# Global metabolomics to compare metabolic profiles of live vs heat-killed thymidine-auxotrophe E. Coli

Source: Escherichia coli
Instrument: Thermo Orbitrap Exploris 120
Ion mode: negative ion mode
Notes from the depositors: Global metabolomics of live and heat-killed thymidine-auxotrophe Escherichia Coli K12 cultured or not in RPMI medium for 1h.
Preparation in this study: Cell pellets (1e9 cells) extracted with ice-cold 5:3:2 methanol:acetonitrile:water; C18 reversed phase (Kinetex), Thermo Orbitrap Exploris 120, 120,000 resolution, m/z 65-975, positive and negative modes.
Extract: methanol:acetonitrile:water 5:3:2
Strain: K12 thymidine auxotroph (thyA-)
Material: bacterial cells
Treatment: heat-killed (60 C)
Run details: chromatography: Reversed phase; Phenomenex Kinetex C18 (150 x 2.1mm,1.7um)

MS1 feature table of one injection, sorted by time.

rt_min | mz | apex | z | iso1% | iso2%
1.55 | 102.957 | 7.9e4 | - | - | -
1.55 | 83.025 | 2.3e5 | - | - | -
1.55 | 121.030 | 8.2e4 | - | - | -
1.56 | 75.009 | 1.4e5 | - | - | -
1.57 | 188.972 | 1.4e5 | 1 | 7 | -
1.58 | 160.893 | 1.3e5 | - | - | -
1.59 | 112.986 | 2.2e5 | - | - | -
1.59 | 98.025 | 8.4e4 | - | - | -
1.59 | 207.942 | 8.3e4 | - | - | -
1.60 | 101.024 | 1.4e5 | 1 | 7 | -
1.61 | 98.025 | 9.0e4 | - | - | -
1.62 | 141.017 | 5.9e5 | - | - | -
1.62 | 127.001 | 3.8e5 | - | - | -
1.62 | 75.009 | 1.1e5 | - | - | -
1.63 | 98.025 | 8.4e4 | - | - | -
1.63 | 120.032 | 3.5e5 | - | - | -
1.63 | 89.024 | 1.5e5 | - | - | -
1.64 | 158.893 | 7.3e4 | - | - | -
1.65 | 202.987 | 4.3e5 | - | - | -
1.66 | 163.953 | 1.2e5 | - | - | -
1.66 | 187.098 | 1.6e5 | - | - | -
1.68 | 134.047 | 7.2e4 | - | - | -
1.68 | 83.025 | 2.8e5 | - | - | -
1.68 | 68.014 | 1.4e5 | - | - | -
1.69 | 221.958 | 3.9e5 | - | - | -
1.69 | 199.007 | 1.2e5 | - | - | -
1.69 | 164.072 | 8.1e4 | - | - | -
1.69 | 247.119 | 7.9e4 | - | - | -
1.70 | 177.968 | 5.2e5 | - | - | -
1.70 | 174.955 | 2.4e5 | - | - | -
1.70 | 376.186 | 6.6e4 | - | - | -
1.70 | 220.960 | 2.5e5 | - | - | -
1.70 | 201.113 | 1.2e5 | - | - | -
1.70 | 206.944 | 7.9e4 | - | - | -
1.71 | 116.907 | 2.3e5 | - | - | -
1.71 | 118.904 | 2.1e5 | - | - | -
1.71 | 85.029 | 1.6e5 | - | - | -
1.71 | 672.336 | 1.4e5 | 1 | 30 | -
1.71 | 160.897 | 8.5e4 | - | - | -
1.71 | 268.059 | 6.3e4 | - | - | -
